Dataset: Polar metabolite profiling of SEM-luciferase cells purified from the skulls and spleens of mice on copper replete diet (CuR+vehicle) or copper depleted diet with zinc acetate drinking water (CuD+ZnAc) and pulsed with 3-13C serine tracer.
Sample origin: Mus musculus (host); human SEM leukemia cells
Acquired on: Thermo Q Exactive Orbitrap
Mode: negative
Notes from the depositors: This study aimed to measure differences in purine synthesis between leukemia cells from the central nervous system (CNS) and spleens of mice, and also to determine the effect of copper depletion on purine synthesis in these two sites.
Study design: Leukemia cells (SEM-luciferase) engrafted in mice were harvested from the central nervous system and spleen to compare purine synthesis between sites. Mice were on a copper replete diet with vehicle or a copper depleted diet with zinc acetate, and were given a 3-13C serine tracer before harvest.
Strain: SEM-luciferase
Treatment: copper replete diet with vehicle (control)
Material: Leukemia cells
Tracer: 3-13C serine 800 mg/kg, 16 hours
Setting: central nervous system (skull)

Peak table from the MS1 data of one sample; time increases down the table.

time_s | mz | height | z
99 | 94.983 | 1.7e5 | -
99 | 295.886 | 1.6e5 | -
99 | 889.579 | 1.3e5 | -
100 | 132.057 | 8.3e5 | -
100 | 797.540 | 7.7e5 | 1
100 | 819.524 | 5.2e5 | 1
100 | 145.052 | 4.8e5 | -
100 | 121.052 | 4.6e5 | -
100 | 136.052 | 3.7e5 | -
100 | 171.068 | 3.7e5 | -
100 | 187.062 | 2.2e5 | -
100 | 845.539 | 2.1e5 | -
100 | 908.541 | 1.8e5 | -
100 | 416.763 | 1.7e5 | -
100 | 97.041 | 1.7e5 | -
100 | 448.244 | 1.6e5 | -
100 | 848.556 | 1.2e5 | -
101 | 788.552 | 2.6e6 | 1
101 | 810.536 | 1.5e6 | 1
101 | 812.550 | 9.2e5 | 1
101 | 771.524 | 4.2e5 | -
101 | 911.572 | 3.6e5 | 1
101 | 833.523 | 3.3e5 | -
101 | 784.520 | 3.2e5 | 1
101 | 808.519 | 2.7e5 | 1
101 | 843.526 | 2.5e5 | -
101 | 393.265 | 1.6e5 | -
101 | 800.554 | 1.4e5 | -
101 | 313.240 | 1.3e5 | -
102 | 747.523 | 3.1e6 | 1
102 | 786.536 | 2.1e6 | 1
102 | 773.541 | 9.9e5 | 1
102 | 775.556 | 9.4e5 | 1
102 | 861.557 | 8.7e5 | 1
102 | 865.511 | 8.1e5 | 1
102 | 760.520 | 7.4e5 | 1
102 | 838.568 | 6.9e5 | 1
102 | 859.540 | 5.5e5 | 1
102 | 393.771 | 5.3e5 | -
102 | 867.524 | 5.0e5 | 1
102 | 795.525 | 4.8e5 | -
102 | 465.306 | 4.4e5 | -
102 | 909.556 | 4.3e5 | -
102 | 332.175 | 4.0e5 | -
102 | 534.304 | 3.9e5 | -
102 | 745.508 | 3.8e5 | -
102 | 273.128 | 3.4e5 | -
102 | 821.538 | 3.4e5 | -
102 | 869.539 | 2.8e5 | -
102 | 98.398 | 2.8e5 | -
102 | 475.265 | 2.0e5 | -
102 | 793.509 | 1.4e5 | -
103 | 297.154 | 3.6e6 | 1
103 | 883.542 | 2.4e6 | 1
103 | 654.306 | 2.4e6 | 1
103 | 834.535 | 1.6e6 | 1
103 | 473.284 | 1.3e6 | 1
103 | 462.259 | 1.2e6 | 2
103 | 484.307 | 1.1e6 | 1
103 | 857.526 | 8.5e5 | 1
103 | 482.256 | 8.0e5 | 2
103 | 461.251 | 7.4e5 | 2
103 | 337.313 | 6.7e5 | -
103 | 945.362 | 5.7e5 | 1
103 | 769.509 | 5.4e5 | 1
103 | 367.230 | 5.0e5 | -
103 | 907.539 | 4.7e5 | -
103 | 626.275 | 3.5e5 | -
103 | 824.551 | 3.3e5 | -
103 | 321.211 | 3.1e5 | -
103 | 175.063 | 2.8e5 | -
103 | 739.516 | 2.8e5 | -
103 | 832.518 | 2.8e5 | -
103 | 384.058 | 2.6e5 | -
103 | 881.525 | 2.6e5 | -
103 | 961.338 | 2.2e5 | -
103 | 627.503 | 2.2e5 | -
103 | 752.560 | 2.1e5 | -
103 | 98.396 | 2.1e5 | -
104 | 265.149 | 3.3e6 | 1
104 | 870.594 | 2.5e6 | 1
104 | 766.547 | 2.0e6 | -
104 | 340.205 | 1.7e6 | 1
104 | 848.608 | 1.7e6 | -
104 | 722.518 | 8.7e5 | -
104 | 328.287 | 6.9e5 | -
104 | 421.228 | 6.8e5 | 1
104 | 331.266 | 6.3e5 | -
104 | 765.533 | 6.2e5 | -
104 | 312.292 | 6.0e5 | -
104 | 284.260 | 5.7e5 | -
104 | 570.129 | 5.7e5 | -
104 | 381.245 | 5.7e5 | -
104 | 892.576 | 5.7e5 | -
104 | 574.133 | 5.6e5 | -
104 | 307.265 | 4.9e5 | -
104 | 329.250 | 4.1e5 | -
104 | 132.930 | 3.8e5 | -
104 | 280.237 | 3.5e5 | -
104 | 746.513 | 3.1e5 | -
